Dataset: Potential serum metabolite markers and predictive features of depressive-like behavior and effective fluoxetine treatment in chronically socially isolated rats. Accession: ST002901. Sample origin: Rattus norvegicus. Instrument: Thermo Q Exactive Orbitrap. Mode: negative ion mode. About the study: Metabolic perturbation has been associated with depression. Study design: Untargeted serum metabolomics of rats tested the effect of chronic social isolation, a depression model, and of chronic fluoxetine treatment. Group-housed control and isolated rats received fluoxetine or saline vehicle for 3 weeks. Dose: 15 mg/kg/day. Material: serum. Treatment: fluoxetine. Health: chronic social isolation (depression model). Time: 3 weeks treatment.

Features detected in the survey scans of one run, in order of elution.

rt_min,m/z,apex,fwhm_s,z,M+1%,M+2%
16.14,262.9980,3.0e4,16,-,-,-
16.14,252.0298,2.3e4,16,-,-,-
16.14,192.0368,1.9e4,16,-,-,-
16.14,176.0449,1.8e4,20,-,-,-
16.14,216.1357,1.8e4,20,-,-,-
16.14,451.0627,1.7e4,13,-,-,-
16.14,408.1121,1.6e4,16,-,-,-
16.14,171.0671,1.6e4,46,-,-,-
16.14,194.1040,1.4e4,89,-,-,-
16.14,127.0531,1.4e4,26,-,-,-
16.14,127.0048,1.3e4,20,-,-,-
16.14,132.0760,1.2e4,115,-,-,-
16.14,63.9925,1.2e4,89,-,-,-
16.14,251.9919,1.2e4,13,-,-,-
16.14,385.0325,9.7e3,20,-,-,-
16.14,144.9930,7.7e3,92,-,-,-
16.14,75.9665,7.7e3,36,-,-,-
16.20,72.0092,1.2e4,20,-,-,-
16.20,88.9888,1.1e4,92,-,-,-
16.20,185.0827,7.6e3,56,-,-,-
16.20,163.0411,7.6e3,99,-,-,-
16.25,61.9883,5.1e5,20,-,-,-
16.25,126.9372,4.3e5,43,-,-,-
16.25,126.0209,3.6e4,40,-,-,-
16.25,116.0366,2.8e4,490,-,-,-
16.25,290.0368,2.6e4,23,-,-,-
16.25,214.0184,2.2e4,20,-,-,-
16.25,321.9744,1.2e4,20,-,-,-
16.25,178.9782,1.1e4,189,-,-,-
16.25,158.0471,7.6e3,33,-,-,-
16.31,146.9671,1.6e5,10,-,-,-
16.31,86.0002,1.5e5,69,-,-,-
16.31,239.0401,1.3e5,26,-,-,-
16.31,266.0758,6.4e4,16,-,-,-
16.31,66.0097,6.1e4,414,-,-,-
16.31,127.0162,5.1e4,940,-,-,-
16.31,260.1250,2.3e4,13,-,-,-
16.31,248.0511,2.3e4,20,-,-,-
16.31,243.9582,1.9e4,23,-,-,-
16.31,77.0157,1.4e4,36,-,-,-
16.36,132.8690,1.3e5,13,-,-,-
16.36,134.8664,8.8e4,13,-,-,-
16.42,71.0139,9.7e4,43,-,-,-
16.47,75.0090,4.5e5,30,-,-,-
16.47,201.0388,2.2e5,23,1,7,-
16.47,131.0726,1.3e5,961,-,-,-
16.47,89.0023,7.7e4,13,-,-,-
16.47,173.0934,6.5e4,16,-,-,-
16.47,437.2479,5.4e4,10,-,-,-
16.47,112.9905,2.8e4,49,-,-,-
16.47,287.0847,2.4e4,13,-,-,-
16.47,173.0826,2.2e4,36,-,-,-
16.47,309.0791,2.1e4,23,-,-,-
16.47,204.0487,1.7e4,20,-,-,-
16.47,258.0819,1.7e4,20,-,-,-
16.47,238.9498,1.5e4,26,-,-,-
16.47,287.0971,1.4e4,13,-,-,-
16.47,68.0142,1.4e4,79,-,-,-
16.47,378.2414,1.3e4,49,-,-,-
16.47,162.0206,1.0e4,66,-,-,-
16.47,267.0723,9.6e3,86,-,-,-
16.47,152.0363,8.9e3,218,-,-,-
16.47,146.0373,8.0e3,56,-,-,-
16.53,138.0946,4.9e5,13,-,-,-
16.53,521.3272,3.2e5,13,1,19,-
16.53,263.1359,1.8e5,13,-,-,-
16.53,369.1978,1.5e5,13,1,12,-
16.53,182.1101,1.1e5,13,-,-,-
16.53,319.0344,1.1e5,13,-,-,-
16.53,132.0808,9.8e4,13,-,-,-
16.53,577.3410,9.3e4,13,-,-,-
16.53,273.0291,7.4e4,16,-,-,-
16.53,209.0815,7.2e4,16,-,-,-
16.53,114.0574,7.2e4,13,-,-,-
16.53,403.2299,6.3e4,13,-,-,-
16.53,229.1186,5.3e4,13,-,-,-
16.53,584.3228,4.9e4,13,-,-,-
16.53,285.1180,4.9e4,20,-,-,-
16.53,165.0901,4.7e4,13,-,-,-
16.53,447.1409,4.4e4,13,-,-,-
16.53,557.3044,4.1e4,13,-,-,-
16.53,182.1159,4.0e4,13,-,-,-
16.53,383.1926,3.0e4,13,-,-,-
16.53,104.0446,3.0e4,636,-,-,-
16.53,236.1002,3.0e4,16,-,-,-
16.53,251.1001,2.7e4,13,-,-,-
16.53,211.0786,2.7e4,13,-,-,-
16.53,303.0621,2.2e4,16,-,-,-
16.53,415.2038,2.1e4,13,-,-,-
16.53,149.0254,1.7e4,165,-,-,-
16.53,127.9406,1.6e4,53,-,-,-
16.53,410.2115,1.4e4,16,-,-,-
16.53,196.0548,1.3e4,20,-,-,-
16.53,316.1149,1.2e4,26,-,-,-
16.53,118.0605,8.8e3,46,-,-,-
16.58,342.1895,1.1e5,13,-,-,-
16.58,89.0475,6.7e4,33,-,-,-
16.58,151.0520,4.6e4,16,-,-,-
16.58,138.0320,3.3e4,196,-,-,-
16.58,173.0463,2.5e4,16,-,-,-
16.58,185.1190,1.5e4,76,-,-,-
16.58,127.0044,1.1e4,40,-,-,-
16.58,139.0525,9.6e3,73,-,-,-
16.64,189.1252,3.0e5,13,-,-,-
16.64,202.1205,1.7e5,13,-,-,-
16.64,236.0656,1.6e5,17,-,-,-
16.64,253.0555,1.1e5,13,-,-,-
16.64,280.0913,7.1e4,13,-,-,-
16.64,169.0759,5.8e4,10,-,-,-
16.64,364.1715,5.6e4,13,-,-,-
16.69,226.0369,3.0e4,13,-,-,-
16.69,304.0527,2.6e4,13,-,-,-
16.69,335.1572,1.9e4,20,-,-,-
16.75,174.0028,1.9e5,13,-,-,-
16.75,157.8731,4.3e4,17,-,-,-
16.75,243.9680,3.2e4,13,-,-,-
16.75,146.9842,2.7e4,20,-,-,-
16.75,346.1254,1.9e4,13,-,-,-
16.75,220.0080,1.3e4,50,-,-,-
16.80,91.0293,2.0e5,10,-,-,-
16.80,219.1354,1.3e5,13,-,-,-
16.86,91.0293,2.2e5,37,-,-,-
16.86,242.1514,5.0e4,10,-,-,-
16.86,89.0337,4.6e4,36,-,-,-
16.86,89.0154,4.0e4,66,-,-,-
16.86,164.9483,2.4e4,20,-,-,-
16.86,136.0415,1.4e4,186,-,-,-
16.86,94.0395,1.2e4,876,-,-,-
16.86,128.0543,9.6e3,70,-,-,-
16.86,427.0031,8.5e3,17,-,-,-
16.86,191.0206,7.9e3,50,-,-,-
16.86,129.0401,7.6e3,133,-,-,-
16.86,163.0622,7.6e3,43,-,-,-
16.91,291.0284,4.5e5,13,1,10,5
16.91,75.0089,4.2e5,27,-,-,-
16.91,128.9343,3.6e5,119,-,-,-
16.91,129.0571,3.3e5,63,-,-,-
16.91,213.0862,3.0e5,13,1,9,-
16.91,135.0312,2.9e5,20,1,4,-
16.91,391.1286,2.3e5,13,-,-,-
16.91,153.1136,1.9e5,13,-,-,-
16.91,116.9299,1.8e5,460,-,-,-
16.91,195.0517,1.7e5,23,-,-,-
16.91,129.9770,1.5e5,23,-,-,-
16.91,332.0317,1.5e5,17,1,16,-
16.91,121.0308,1.2e5,357,-,-,-
16.91,293.1758,1.0e5,23,1,26,-
16.91,147.0310,9.8e4,17,-,-,-
16.91,280.9995,8.7e4,17,-,-,-
16.91,149.0465,7.9e4,23,-,-,-
16.91,432.1317,6.7e4,13,-,-,-
16.91,89.0481,6.6e4,27,-,-,-
16.91,198.0237,6.5e4,674,-,-,-
16.91,140.9873,6.2e4,153,-,-,-
16.91,113.9902,5.9e4,591,-,-,-
16.91,281.0729,5.0e4,13,-,-,-
16.91,277.1403,4.6e4,13,-,-,-
16.91,230.0760,4.4e4,17,-,-,-
16.91,248.9606,4.2e4,212,-,-,-
16.91,459.1160,4.1e4,17,-,-,-
16.91,282.9967,3.5e4,13,-,-,-
16.91,218.9638,3.4e4,23,-,-,-
16.91,159.0673,3.1e4,46,-,-,-
16.91,126.0322,3.1e4,553,-,-,-
16.91,247.1302,3.0e4,13,-,-,-
16.91,275.0560,2.9e4,13,-,-,-
16.91,381.0996,2.8e4,17,-,-,-
16.91,259.0783,2.8e4,13,-,-,-
16.91,359.0161,2.7e4,17,-,-,-
16.91,104.9550,2.7e4,192,-,-,-
16.91,325.1615,2.7e4,13,-,-,-
16.91,203.0576,2.6e4,17,-,-,-
16.91,148.9922,2.4e4,36,-,-,-
16.91,155.0474,2.3e4,23,-,-,-
16.91,286.0261,2.2e4,17,-,-,-
16.91,176.0572,2.2e4,40,-,-,-
16.91,393.1289,2.1e4,17,-,-,-
16.91,289.0333,2.1e4,17,-,-,-
16.91,270.9706,2.0e4,13,-,-,-
16.91,194.0829,2.0e4,13,-,-,-
16.91,349.0605,1.9e4,17,-,-,-
16.91,144.0314,1.8e4,20,-,-,-
16.91,230.9972,1.8e4,17,-,-,-
16.91,221.1551,1.5e4,17,-,-,-
16.91,527.1033,1.4e4,17,-,-,-
16.91,236.1058,1.4e4,20,-,-,-
16.91,272.9680,1.4e4,13,-,-,-
16.91,165.0202,1.2e4,36,-,-,-
16.91,228.1359,1.2e4,20,-,-,-
16.91,118.0061,1.1e4,83,-,-,-
16.91,185.0828,1.0e4,40,-,-,-
16.91,158.0469,9.3e3,66,-,-,-
16.91,160.0626,8.2e3,26,-,-,-
16.97,172.9587,9.9e4,23,-,-,-
16.97,102.9579,9.6e4,79,-,-,-
16.97,145.0518,7.8e4,205,-,-,-
16.97,180.9740,7.0e4,242,-,-,-
16.97,89.0028,6.9e4,53,-,-,-
16.97,154.9486,4.0e4,17,-,-,-
16.97,158.0833,3.7e4,649,-,-,-
16.97,257.1120,2.2e4,23,-,-,-
16.97,84.9436,2.0e4,196,-,-,-
16.97,145.0882,1.9e4,36,-,-,-
16.97,217.1198,1.7e4,17,-,-,-
16.97,133.0519,1.6e4,53,-,-,-
16.97,196.9211,1.5e4,20,-,-,-
16.97,335.0547,1.2e4,20,-,-,-
16.97,308.1544,1.1e4,26,-,-,-
16.97,173.9582,1.1e4,13,-,-,-
16.97,136.0527,1.0e4,76,-,-,-
16.97,375.1385,9.9e3,23,-,-,-
16.97,261.1455,9.8e3,13,-,-,-
16.97,166.0519,9.6e3,50,-,-,-
16.97,154.9198,8.8e3,17,-,-,-
16.97,254.9170,7.5e3,27,-,-,-
16.97,175.0257,7.5e3,26,-,-,-
17.02,208.9351,1.4e4,43,-,-,-
17.02,154.9973,1.2e4,40,-,-,-
17.02,235.9539,1.2e4,27,-,-,-
17.02,232.9253,9.4e3,27,-,-,-
17.02,289.0492,9.0e3,17,-,-,-
17.08,269.0878,1.0e5,33,1,10,-
17.08,213.9112,2.9e4,96,-,-,-
17.08,290.1720,1.5e4,13,-,-,-
17.08,338.1975,8.2e3,63,-,-,-
17.13,239.1153,2.6e5,17,-,-,-
17.13,262.9895,2.4e4,33,-,-,-
17.13,324.0923,1.8e4,13,-,-,-
17.13,307.1025,1.7e4,13,-,-,-
17.13,77.0156,1.7e4,26,-,-,-
17.13,94.9815,8.8e3,43,-,-,-
17.13,540.3300,7.6e3,30,-,-,-
17.19,137.0256,7.5e4,848,-,-,-
17.19,202.1204,5.1e4,13,-,-,-
17.19,224.9998,4.0e4,66,-,-,-
17.19,211.9141,3.9e4,113,-,-,-
17.19,129.0206,3.1e4,36,-,-,-
17.19,229.9527,2.7e4,50,-,-,-
17.19,101.9820,1.8e4,50,-,-,-
17.19,187.0089,1.5e4,27,-,-,-
17.19,293.0489,1.3e4,43,-,-,-
17.19,94.0054,1.3e4,106,-,-,-
17.19,144.9245,1.1e4,279,-,-,-
17.19,306.9991,9.3e3,96,-,-,-
17.19,262.9107,9.2e3,36,-,-,-
17.19,87.0207,8.6e3,93,-,-,-
17.19,215.0104,8.2e3,143,-,-,-
17.19,186.9237,7.5e3,30,-,-,-
17.24,129.0571,3.0e5,33,-,-,-
17.24,89.0476,6.8e4,26,-,-,-
17.24,221.0127,6.0e4,76,-,-,-
17.24,187.0428,5.5e4,30,-,-,-
17.24,251.0773,2.7e4,43,-,-,-
17.24,321.0390,1.5e4,10,-,-,-
17.24,345.0004,1.3e4,13,-,-,-
17.24,186.0464,1.3e4,40,-,-,-
17.24,238.9320,1.1e4,69,-,-,-
17.24,189.0418,9.7e3,20,-,-,-
17.24,199.0232,9.5e3,30,-,-,-
17.24,164.0477,9.1e3,182,-,-,-
17.30,157.0128,2.7e5,199,1,4,-
17.30,91.0294,2.2e5,36,-,-,-
17.30,233.1508,1.7e5,13,-,-,-
17.30,277.0127,1.5e5,13,-,-,-
17.30,185.0131,3.9e4,33,-,-,-
17.30,363.0974,3.4e4,13,-,-,-
17.30,266.9839,2.4e4,13,-,-,-
17.30,173.1304,2.0e4,13,-,-,-
17.30,171.9874,1.5e4,43,-,-,-
17.30,240.9468,1.1e4,73,-,-,-
17.30,214.0338,7.9e3,43,-,-,-
17.35,201.0388,1.8e5,66,1,7,-
17.35,89.0343,3.9e4,33,-,-,-
17.35,204.0487,1.6e4,23,-,-,-
17.35,77.0155,1.2e4,13,-,-,-
17.35,78.9594,9.9e3,46,-,-,-
17.46,73.9708,1.0e5,740,-,-,-
17.46,242.0521,2.8e4,56,-,-,-
17.52,126.9373,4.9e5,23,-,-,-
17.52,174.0028,2.3e5,458,-,-,-
17.52,116.9085,2.1e5,66,-,-,-
17.52,211.0843,2.0e4,13,-,-,-
17.52,580.7799,9.8e3,66,-,-,-
17.57,88.9888,8.6e3,86,-,-,-
17.57,308.9964,8.0e3,56,-,-,-
17.63,215.0334,3.8e4,76,-,-,-
17.63,306.9191,1.0e4,73,-,-,-
17.68,89.0476,5.8e4,30,-,-,-
17.74,161.0942,9.6e4,13,-,-,-
17.74,89.0157,4.5e4,20,-,-,-
17.74,175.0063,9.0e3,66,-,-,-
17.85,342.9572,8.5e3,66,-,-,-
17.90,63.9925,7.8e3,166,-,-,-
17.96,89.0280,2.2e5,33,-,-,-
17.96,293.1353,2.6e4,17,-,-,-
17.96,217.0302,1.1e4,100,-,-,-
18.01,75.0090,3.7e5,36,-,-,-
18.01,118.9054,2.5e5,27,-,-,-
18.01,101.0255,2.4e5,20,-,-,-
18.01,129.0207,3.1e4,23,-,-,-
18.01,172.0989,8.1e3,289,-,-,-
18.01,116.0447,7.9e3,172,-,-,-
18.07,352.8535,2.4e5,17,-,-,-
18.07,336.8586,2.3e5,13,-,-,-
18.07,136.8644,2.1e5,518,-,-,-
18.07,102.9499,2.0e5,33,-,-,-
18.07,207.9317,1.5e5,13,-,-,-
18.07,188.9339,1.0e5,37,-,-,-
18.07,362.8752,9.3e4,13,-,-,-
18.07,187.9426,8.5e4,13,-,-,-
18.07,189.9323,7.5e4,27,-,-,-
18.07,233.9308,7.5e4,20,-,-,-
18.07,232.9315,5.8e4,13,-,-,-
18.07,194.9248,5.2e4,37,-,-,-
18.07,144.9444,4.6e4,93,-,-,-
18.07,98.9078,4.5e4,13,-,-,-
18.07,204.9446,4.2e4,30,-,-,-
18.07,123.9477,4.0e4,13,-,-,-
18.07,180.9005,3.8e4,139,-,-,-
18.07,203.9373,3.5e4,302,-,-,-
18.07,138.8614,3.0e4,501,-,-,-
18.07,90.9341,2.9e4,17,-,-,-
18.07,145.9428,2.7e4,20,-,-,-
18.07,334.8632,2.6e4,30,-,-,-
18.07,229.9373,2.5e4,13,-,-,-
18.07,308.8641,2.4e4,27,-,-,-
18.07,186.9347,2.3e4,13,-,-,-
18.07,191.9294,2.1e4,40,-,-,-
18.07,148.9198,2.1e4,27,-,-,-
18.07,129.9609,1.8e4,23,-,-,-
18.07,230.9972,1.8e4,33,-,-,-
18.07,160.9553,1.7e4,13,-,-,-
18.07,147.9403,1.6e4,47,-,-,-
18.07,299.9188,1.4e4,30,-,-,-
18.07,100.9055,1.4e4,30,-,-,-
18.07,180.9246,8.2e3,126,-,-,-
18.12,187.1095,7.1e4,13,-,-,-
18.12,89.0027,6.1e4,47,-,-,-
18.12,375.1383,5.4e4,17,-,-,-
18.12,315.1653,2.2e4,13,-,-,-
18.18,86.0002,1.3e5,37,-,-,-
18.18,71.0139,9.3e4,275,1,4,-
18.18,89.0079,1.5e4,34,-,-,-
18.18,112.9838,1.2e4,27,-,-,-
18.18,140.0113,8.6e3,146,-,-,-
18.18,130.9588,7.5e3,136,-,-,-
18.24,61.9882,5.0e5,30,-,-,-
18.24,75.0089,3.8e5,14,-,-,-
18.24,129.0206,2.9e4,20,-,-,-
18.24,114.9912,1.9e4,318,-,-,-
18.24,77.0156,1.4e4,34,-,-,-
18.24,164.8919,1.3e4,83,-,-,-
18.24,129.9375,1.3e4,304,-,-,-
18.24,452.9226,8.4e3,90,-,-,-
18.29,116.9085,2.7e5,50,-,-,-
18.29,326.9033,1.2e4,47,-,-,-
18.29,164.0728,1.1e4,186,-,-,-
18.29,337.0130,1.1e4,116,-,-,-
18.29,360.9742,9.6e3,136,-,-,-
18.35,112.9911,1.9e4,30,-,-,-
18.41,160.8430,4.4e5,20,-,-,-
18.41,129.0571,3.2e5,77,-,-,-
18.41,118.9054,2.5e5,43,-,-,-
18.41,121.0308,1.3e5,159,-,-,-
18.41,89.0467,4.5e4,24,-,-,-
18.41,316.9477,2.7e4,235,-,-,-
18.41,151.0411,2.2e4,146,-,-,-
18.41,141.8691,2.2e4,47,-,-,-
18.41,115.0221,1.9e4,318,-,-,-
18.41,306.9190,1.4e4,17,-,-,-
18.41,384.9353,1.3e4,139,-,-,-
18.41,163.0411,9.4e3,27,-,-,-
18.41,368.9501,8.5e3,136,-,-,-
18.41,94.9815,8.3e3,100,-,-,-
18.41,165.0566,8.3e3,123,-,-,-
18.41,123.0214,7.8e3,90,-,-,-
18.46,162.8401,3.9e5,77,-,-,-
18.46,101.0254,2.4e5,83,-,-,-
18.46,96.9704,5.0e4,481,-,-,-
18.46,243.9681,4.4e4,172,-,-,-
18.46,170.9452,1.3e4,116,-,-,-
18.46,148.0450,1.3e4,70,-,-,-
18.46,148.9712,9.0e3,63,-,-,-
18.46,199.8874,8.1e3,159,-,-,-
18.52,91.0024,3.8e4,33,-,-,-
18.52,256.9368,1.4e4,63,-,-,-
18.52,240.9113,1.3e4,73,-,-,-
18.52,346.9681,8.4e3,120,-,-,-
18.52,164.0364,7.8e3,13,-,-,-
18.57,224.0780,1.1e4,57,-,-,-
18.63,86.0002,1.2e5,13,-,-,-
18.68,114.9354,1.1e4,73,-,-,-
18.74,61.9883,4.6e5,20,-,-,-
18.74,160.8430,3.6e5,20,-,-,-
18.74,130.0522,2.8e4,315,-,-,-
18.79,116.9085,2.4e5,40,-,-,-
18.79,158.9795,6.1e4,355,-,-,-
18.79,100.0050,2.1e4,750,-,-,-
18.79,292.9866,1.5e4,189,-,-,-
18.79,269.0254,1.4e4,60,-,-,-
